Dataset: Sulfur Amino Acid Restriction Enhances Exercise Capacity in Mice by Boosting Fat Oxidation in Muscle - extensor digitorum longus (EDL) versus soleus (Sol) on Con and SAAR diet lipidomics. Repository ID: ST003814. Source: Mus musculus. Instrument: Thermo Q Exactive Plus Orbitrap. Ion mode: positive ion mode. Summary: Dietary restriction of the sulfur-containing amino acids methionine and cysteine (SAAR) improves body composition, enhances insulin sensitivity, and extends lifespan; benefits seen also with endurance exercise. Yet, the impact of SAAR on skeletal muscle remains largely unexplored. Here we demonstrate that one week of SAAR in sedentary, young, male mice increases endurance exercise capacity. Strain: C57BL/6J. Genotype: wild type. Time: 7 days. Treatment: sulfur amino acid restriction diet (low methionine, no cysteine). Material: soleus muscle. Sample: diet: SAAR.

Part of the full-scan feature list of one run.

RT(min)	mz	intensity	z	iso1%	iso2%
8.18	561.397	7.1e4	-	-	-
8.18	363.325	7.1e4	-	-	-
8.21	413.232	3.2e5	1	29	-
8.21	339.193	1.9e5	-	-	-
8.21	435.214	1.5e5	-	-	-
8.21	444.368	1.5e5	-	-	-
8.21	255.174	1.2e5	-	-	-
8.21	321.182	9.1e4	-	-	-
8.21	609.379	8.7e4	-	-	-
8.21	694.520	8.2e4	-	-	-
8.21	421.367	7.7e4	-	-	-
8.21	432.295	7.1e4	-	-	-
8.21	420.347	6.7e4	-	-	-
8.23	597.380	4.5e5	1	38	-
8.23	349.294	3.8e5	-	-	-
8.23	406.367	3.2e5	1	32	-
8.23	583.364	2.9e5	1	40	-
8.23	448.339	2.4e5	-	-	-
8.23	627.390	2.3e5	-	-	-
8.23	611.395	1.7e5	-	-	-
8.23	364.320	1.3e5	-	-	-
8.23	384.347	1.0e5	-	-	-
8.23	910.124	9.9e4	-	-	-
8.23	371.276	8.9e4	-	-	-
8.23	377.305	8.5e4	-	-	-
8.23	351.193	7.6e4	-	-	-
8.23	343.203	7.4e4	-	-	-
8.25	702.535	4.9e5	1	38	-
8.25	324.289	3.7e5	1	20	-
8.25	366.321	2.5e5	-	-	-
8.25	554.287	2.2e5	-	-	-
8.25	463.302	1.9e5	-	-	-
8.25	728.551	1.6e5	1	43	-
8.25	704.436	1.5e5	-	-	-
8.25	351.289	1.4e5	-	-	-
8.25	358.367	1.4e5	-	-	-
8.25	604.442	1.2e5	-	-	-
8.25	540.426	1.1e5	-	-	-
8.25	346.271	7.6e4	-	-	-
8.28	297.185	2.0e5	-	-	-
8.28	291.268	1.8e5	-	-	-
8.28	355.187	1.7e5	-	-	-
8.28	370.214	1.6e5	-	-	-
8.28	887.609	1.5e5	2	89	-
8.28	580.360	7.9e4	-	-	-
8.28	583.076	7.7e4	-	-	-
8.28	532.258	7.1e4	-	-	-
8.28	432.280	6.7e4	-	-	-
8.30	315.195	6.2e5	1	19	-
8.30	309.278	5.4e5	1	24	-
8.30	259.154	4.4e5	-	-	-
8.30	462.306	2.5e5	-	-	-
8.30	380.258	2.0e5	1	36	-
8.30	409.198	1.7e5	-	-	-
8.30	269.138	1.6e5	-	-	-
8.30	560.415	1.2e5	-	-	-
8.30	767.412	1.2e5	1	61	-
8.30	827.439	1.1e5	-	-	-
8.30	441.320	9.5e4	-	-	-
8.30	492.316	9.3e4	-	-	-
8.30	430.352	6.8e4	-	-	-
8.33	273.096	5.2e5	1	13	-
8.33	504.353	3.4e5	1	28	-
8.33	762.457	2.4e5	1	53	-
8.33	387.216	1.7e5	-	-	-
8.33	441.188	1.5e5	-	-	-
8.33	865.596	1.5e5	2	120	-
8.33	729.454	9.4e4	-	-	-
8.33	319.141	8.3e4	-	-	-
8.33	434.274	7.1e4	-	-	-
8.35	379.320	4.0e5	1	24	-
8.35	297.159	3.9e5	-	-	-
8.35	267.174	2.8e5	-	-	-
8.35	843.583	2.2e5	2	70	-
8.35	421.339	1.7e5	-	-	-
8.35	452.409	1.0e5	-	-	-
8.35	339.250	7.8e4	-	-	-
8.37	414.321	4.7e5	1	26	-
8.37	518.322	3.8e5	1	33	-
8.37	821.570	2.9e5	2	80	-
8.37	296.294	1.7e5	-	-	-
8.37	305.267	1.6e5	-	-	-
8.37	419.276	1.5e5	-	-	-
8.37	466.425	1.5e5	-	-	-
8.37	397.295	1.5e5	-	-	-
8.37	314.268	1.4e5	-	-	-
8.37	473.344	1.2e5	-	-	-
8.37	294.250	8.1e4	-	-	-
8.40	297.082	6.4e5	-	-	-
8.40	475.297	5.3e5	1	29	-
8.40	297.242	4.8e5	1	20	-
8.40	445.120	3.7e5	1	27	24
8.40	414.357	2.7e5	-	-	-
8.40	480.157	2.4e5	-	-	-
8.40	299.061	1.9e5	-	-	-
8.40	562.235	1.6e5	-	-	-
8.40	281.051	1.3e5	-	-	-
8.40	516.389	1.3e5	-	-	-
8.40	355.069	1.1e5	-	-	-
8.40	327.250	1.0e5	-	-	-
8.40	451.362	9.3e4	-	-	-
8.40	548.386	7.6e4	-	-	-
8.40	616.489	7.1e4	-	-	-
8.42	490.316	5.4e5	1	31	24
8.42	333.276	5.1e5	1	17	-
8.42	267.210	4.1e5	1	21	-
8.42	788.609	3.3e5	1	40	-
8.42	799.557	2.8e5	2	76	-
8.42	285.185	2.8e5	-	-	-
8.42	508.188	2.5e5	-	-	-
8.42	485.112	1.8e5	-	-	-
8.42	272.258	1.3e5	-	-	-
8.42	368.315	1.2e5	-	-	-
8.42	356.352	1.1e5	-	-	-
8.42	410.399	1.1e5	-	-	-
8.42	562.402	1.1e5	-	-	-
8.42	386.305	1.1e5	-	-	-
8.42	298.082	1.1e5	-	-	-
8.42	275.273	1.0e5	-	-	-
8.42	293.283	1.0e5	-	-	-
8.42	299.079	8.7e4	-	-	-
8.42	496.384	8.0e4	-	-	-
8.42	337.235	7.0e4	-	-	-
8.42	449.362	6.7e4	-	-	-
8.45	331.190	4.8e5	1	22	-
8.45	430.389	3.6e5	1	22	-
8.45	473.289	2.3e5	1	29	-
8.45	495.272	1.8e5	1	41	-
8.45	518.347	6.9e4	-	-	-
8.45	307.226	6.6e4	-	-	-
8.47	369.383	4.1e5	1	23	-
8.47	452.373	3.7e5	1	34	-
8.47	777.544	3.0e5	2	84	-
8.47	270.315	1.1e5	-	-	-
8.47	375.250	7.2e4	-	-	-
8.47	848.630	6.7e4	-	-	-
8.50	755.531	2.9e5	2	95	-
8.50	429.318	2.6e5	-	-	-
8.50	370.295	2.0e5	-	-	-
8.50	426.394	1.7e5	-	-	-
8.50	400.378	1.6e5	-	-	-
8.50	454.293	1.0e5	-	-	-
8.50	390.297	7.5e4	-	-	-
8.52	392.313	4.5e5	1	23	-
8.52	717.614	3.1e5	1	49	-
8.52	407.336	2.7e5	-	-	-
8.52	415.389	1.6e5	-	-	-
8.52	305.283	1.4e5	-	-	-
8.52	376.318	1.4e5	-	-	-
8.52	319.299	1.3e5	-	-	-
8.52	383.351	1.2e5	-	-	-
8.52	492.368	1.1e5	-	-	-
8.52	354.336	9.2e4	-	-	-
8.52	341.247	7.7e4	-	-	-
8.54	363.286	6.1e5	1	19	-
8.54	595.941	6.1e5	-	-	-
8.54	468.441	5.2e5	1	28	12
8.54	454.425	4.6e5	1	27	-
8.54	733.518	3.3e5	2	84	-
8.54	533.885	2.9e5	-	-	-
8.54	469.436	2.2e5	1	28	-
8.54	363.325	2.1e5	-	-	-
8.54	657.994	1.7e5	-	-	-
8.54	553.894	1.5e5	-	-	-
8.54	480.441	1.4e5	-	-	-
8.54	478.352	1.3e5	-	-	-
8.54	403.318	1.1e5	-	-	-
8.54	386.362	9.6e4	-	-	-
8.54	443.420	8.7e4	-	-	-
8.54	361.273	8.7e4	-	-	-
8.54	804.604	8.0e4	-	-	-
8.54	457.436	7.9e4	-	-	-
8.57	522.355	4.5e5	1	29	-
8.57	313.216	3.6e5	1	25	-
8.57	482.457	2.0e5	1	32	-
8.57	398.362	1.9e5	-	-	-
8.57	706.452	1.4e5	-	-	-
8.59	711.505	3.2e5	2	74	-
8.59	269.190	3.0e5	1	18	-
8.59	400.321	2.0e5	1	30	-
8.62	372.230	3.6e5	1	20	24
8.62	271.242	3.5e5	1	20	-
8.62	760.577	1.3e5	-	-	-
8.62	265.195	1.2e5	-	-	-
8.62	346.274	1.0e5	-	-	-
8.62	462.415	9.8e4	-	-	-
8.62	450.415	9.3e4	-	-	-
8.62	345.240	8.5e4	-	-	-
8.64	283.205	4.7e5	1	19	-
8.64	329.245	4.1e5	1	20	-
8.64	385.292	3.1e5	1	20	-
8.64	689.492	2.9e5	2	77	-
8.64	300.204	1.2e5	-	-	-
8.64	310.237	1.1e5	-	-	-
8.64	393.336	1.0e5	-	-	-
8.64	408.368	9.2e4	-	-	-
8.64	436.399	9.2e4	-	-	-
8.64	453.393	8.4e4	-	-	-
8.64	552.499	8.3e4	-	-	-
8.64	411.346	7.7e4	-	-	-
